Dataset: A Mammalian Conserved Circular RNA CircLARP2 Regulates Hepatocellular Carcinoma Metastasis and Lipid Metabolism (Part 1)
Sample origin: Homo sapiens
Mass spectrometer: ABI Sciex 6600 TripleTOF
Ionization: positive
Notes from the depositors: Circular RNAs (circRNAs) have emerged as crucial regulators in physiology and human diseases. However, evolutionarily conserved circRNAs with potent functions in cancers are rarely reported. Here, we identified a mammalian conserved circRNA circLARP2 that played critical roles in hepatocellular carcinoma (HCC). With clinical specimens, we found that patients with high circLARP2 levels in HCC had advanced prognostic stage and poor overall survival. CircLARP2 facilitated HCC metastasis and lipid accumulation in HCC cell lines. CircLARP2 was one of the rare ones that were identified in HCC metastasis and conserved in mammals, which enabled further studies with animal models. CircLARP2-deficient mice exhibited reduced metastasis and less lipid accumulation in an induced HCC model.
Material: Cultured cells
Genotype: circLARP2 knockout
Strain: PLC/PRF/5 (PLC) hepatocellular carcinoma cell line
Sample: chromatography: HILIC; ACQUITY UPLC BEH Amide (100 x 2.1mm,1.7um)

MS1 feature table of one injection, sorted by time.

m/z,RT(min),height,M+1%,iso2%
1590.3060,13.14,3.8e6,91,59
794.6055,13.14,2.2e6,-,-
262.2525,13.16,1.5e7,21,-
986.7490,13.16,4.7e6,63,22
823.6283,13.16,3.5e6,-,-
684.5682,13.16,3.1e6,48,-
1364.8732,13.16,2.8e6,-,-
644.6325,13.16,2.7e6,35,-
280.2631,13.16,2.5e6,-,-
1008.7310,13.16,2.2e6,91,28
968.7373,13.16,2.0e6,73,-
892.6778,13.17,2.6e6,46,-
652.6230,13.17,2.0e6,47,-
584.5758,13.18,4.9e6,39,-
1288.1850,13.18,3.9e6,88,43
801.6541,13.20,2.3e7,-,-
620.5968,13.20,2.0e7,46,-
811.6643,13.20,1.6e7,51,-
898.6651,13.20,4.0e6,61,-
642.5786,13.21,2.2e7,43,11
618.6174,13.22,1.3e7,48,10
810.5968,13.22,1.8e6,-,-
960.7330,13.24,2.1e7,61,21
982.7149,13.24,1.9e7,60,19
942.7231,13.24,1.2e7,65,21
992.7590,13.24,4.2e6,58,18
796.6180,13.24,3.4e6,-,-
668.6525,13.24,3.4e6,55,-
600.6068,13.24,1.6e6,56,-
849.6825,13.25,2.4e7,52,-
846.6720,13.25,2.4e7,55,13
669.5438,13.25,4.8e6,44,-
1225.8263,13.25,4.6e6,65,24
841.7173,13.25,2.9e6,48,-
675.5315,13.25,2.3e6,56,-
1014.7412,13.25,2.3e6,59,-
865.6513,13.25,2.1e6,58,30
385.2730,13.25,2.0e6,-,-
822.6331,13.26,1.5e7,-,-
814.6293,13.26,3.7e6,-,-
790.6204,13.26,1.8e6,-,-
792.5882,13.26,1.7e6,42,-
605.5109,13.26,1.7e6,37,-
770.6040,13.28,8.9e6,52,-
878.6567,13.28,2.9e6,60,30
1203.8369,13.28,2.2e6,78,-
1633.3395,13.29,1.8e6,107,75
830.6621,13.31,1.8e7,47,-
850.6657,13.31,1.4e7,56,-
839.6387,13.31,1.1e7,53,17
848.6437,13.31,7.4e6,-,-
833.7096,13.31,6.4e6,45,16
764.5923,13.31,4.6e6,47,-
882.6938,13.31,4.2e6,58,25
1602.3581,13.31,3.8e6,112,58
783.6708,13.31,3.2e6,-,-
872.6497,13.31,1.8e6,-,-
591.5339,13.31,1.7e6,41,-
1223.9980,13.31,1.7e6,90,-
1624.3382,13.32,2.3e6,110,-
885.6358,13.32,2.1e6,58,-
827.6672,13.33,9.2e6,-,-
832.6199,13.33,5.4e6,48,-
1194.8553,13.33,3.9e6,70,31
891.6542,13.33,3.1e6,57,-
1159.8190,13.35,1.1e7,66,32
1222.8859,13.35,5.3e6,71,31
1215.7841,13.35,4.6e6,71,39
631.5265,13.35,4.3e6,46,10
658.6487,13.35,1.9e6,-,-
820.6804,13.35,1.6e6,42,-
657.5419,13.36,4.9e6,41,13
1162.8172,13.36,4.4e6,68,29
1184.7997,13.38,3.0e6,66,33
798.6336,13.39,6.8e6,44,-
782.6049,13.39,2.6e6,-,-
622.6122,13.41,1.2e7,42,-
644.5942,13.41,4.5e6,47,-
904.7149,13.44,3.3e6,63,22
924.7430,13.44,2.6e6,68,27
652.6229,13.44,2.0e6,34,-
831.6976,13.44,1.9e6,45,-
834.6769,13.45,1.4e7,52,15
596.5966,13.45,1.4e7,45,9
650.6433,13.45,1.2e7,45,11
812.6965,13.45,9.5e6,-,-
956.7383,13.45,6.7e6,58,22
944.7085,13.45,6.6e6,53,25
1181.8592,13.45,6.3e6,61,24
1174.7564,13.45,5.2e6,66,37
614.6223,13.45,5.0e6,43,-
794.6852,13.45,4.1e6,51,15
618.5786,13.45,4.1e6,45,-
578.5861,13.45,3.6e6,39,-
1153.8285,13.45,3.4e6,49,22
655.5653,13.45,3.0e6,38,-
901.6752,13.45,1.7e6,66,20
593.5971,13.47,1.0e7,43,9
677.5450,13.47,6.9e6,46,-
880.7057,13.47,3.5e6,27,-
805.6756,13.47,2.9e6,-,-
653.5471,13.47,2.2e6,-,-
310.3098,13.47,1.8e6,-,-
615.5797,13.47,1.8e6,-,-
824.6471,13.48,1.0e7,57,-
1363.8782,13.48,1.6e6,95,-
700.6210,13.49,1.7e6,56,-
878.6982,13.51,1.8e7,60,-
804.6728,13.51,1.4e7,-,-
808.6618,13.51,1.4e7,50,-
666.6383,13.51,8.5e6,48,-
786.6802,13.51,7.3e6,-,-
874.6645,13.51,4.4e6,67,-
900.6807,13.51,2.4e6,-,-
832.2391,13.52,2.2e7,78,68
688.6203,13.52,8.2e6,47,13
606.6174,13.52,2.8e6,49,-
648.6278,13.53,1.2e7,48,-
1290.2002,13.53,2.5e6,98,46
598.5912,13.55,1.3e7,47,-
918.6935,13.55,1.0e7,55,-
672.5672,13.55,4.1e6,51,18
640.6224,13.55,3.8e6,46,-
695.5592,13.55,1.7e6,49,-
662.6052,13.55,1.7e6,39,-
830.6936,13.56,2.9e6,-,-
679.5590,13.56,2.4e6,58,-
679.6715,13.56,1.7e6,50,-
847.6814,13.58,7.2e6,-,-
250.2525,13.58,4.2e6,22,-
802.5742,13.58,2.3e6,52,-
685.5151,13.58,2.3e6,41,-
825.6980,13.58,2.1e6,-,-
669.5419,13.59,1.3e7,42,-
848.6874,13.59,6.5e6,-,-
780.5867,13.59,6.3e6,53,-
806.6849,13.59,6.3e6,53,-
644.6321,13.59,2.4e6,56,-
646.6116,13.59,1.7e6,40,-
664.5864,13.61,3.3e6,51,-
732.5888,13.61,2.9e6,48,-
601.5161,13.61,2.2e6,-,-
630.5785,13.62,1.9e7,43,10
608.5966,13.62,1.2e7,42,11
679.5855,13.62,1.1e7,45,12
572.5757,13.62,6.3e6,36,13
824.6858,13.62,4.0e6,-,-
639.5917,13.62,2.1e6,-,-
670.6096,13.62,2.0e6,43,-
1000.7646,13.64,1.2e7,66,24
1022.7461,13.64,8.8e6,67,23
982.7539,13.64,5.7e6,66,-
702.6603,13.64,3.7e6,46,-
617.5851,13.64,1.9e6,-,-
624.6282,13.65,8.7e6,49,11
836.6362,13.65,4.2e6,50,36
618.6169,13.66,2.4e7,45,13
830.7091,13.66,1.1e7,57,16
658.6484,13.66,6.9e6,44,11
642.6173,13.66,5.6e6,53,-
682.6106,13.66,2.6e6,48,19
660.6276,13.66,1.9e6,43,-
653.4741,13.68,2.1e7,39,9
676.5498,13.68,1.6e7,41,14
668.6540,13.68,1.3e7,45,9
808.6198,13.68,4.5e6,49,-
600.6068,13.68,3.8e6,52,-
890.6977,13.68,3.1e6,55,-
772.6563,13.68,2.6e6,55,-
669.4483,13.68,2.4e6,37,-
1201.8261,13.68,2.1e6,81,-
825.6842,13.68,1.8e6,-,-
1208.0012,13.69,3.1e6,82,40
1064.7162,13.69,1.8e6,-,-
1234.0165,13.69,1.7e6,89,-
631.4921,13.70,2.1e7,48,11
1012.7044,13.70,3.1e6,83,-
393.2263,13.70,2.5e6,-,-
1019.8059,13.71,5.5e6,54,28
282.2785,13.71,3.5e6,-,-
1132.0411,13.71,3.1e6,84,-
1158.0586,13.71,2.9e6,73,32
262.2524,13.71,2.5e6,-,-
1058.7012,13.71,2.2e6,-,-
1179.8423,13.71,2.2e6,63,-
338.3411,13.71,2.0e6,-,-
264.2681,13.73,2.2e7,19,-
803.7006,13.73,2.1e7,54,18
614.6226,13.73,2.0e7,42,-
650.6432,13.73,1.4e7,48,-
634.6117,13.73,1.0e7,47,-
563.5388,13.73,8.8e6,37,-
537.5232,13.73,8.0e6,40,11
794.6845,13.73,7.0e6,54,-
760.6173,13.73,3.6e6,-,-
602.6220,13.73,3.0e6,-,-
555.5342,13.73,3.0e6,46,-
812.6968,13.73,2.6e6,-,-
818.6618,13.74,2.3e7,54,-
313.2731,13.74,1.8e7,23,-
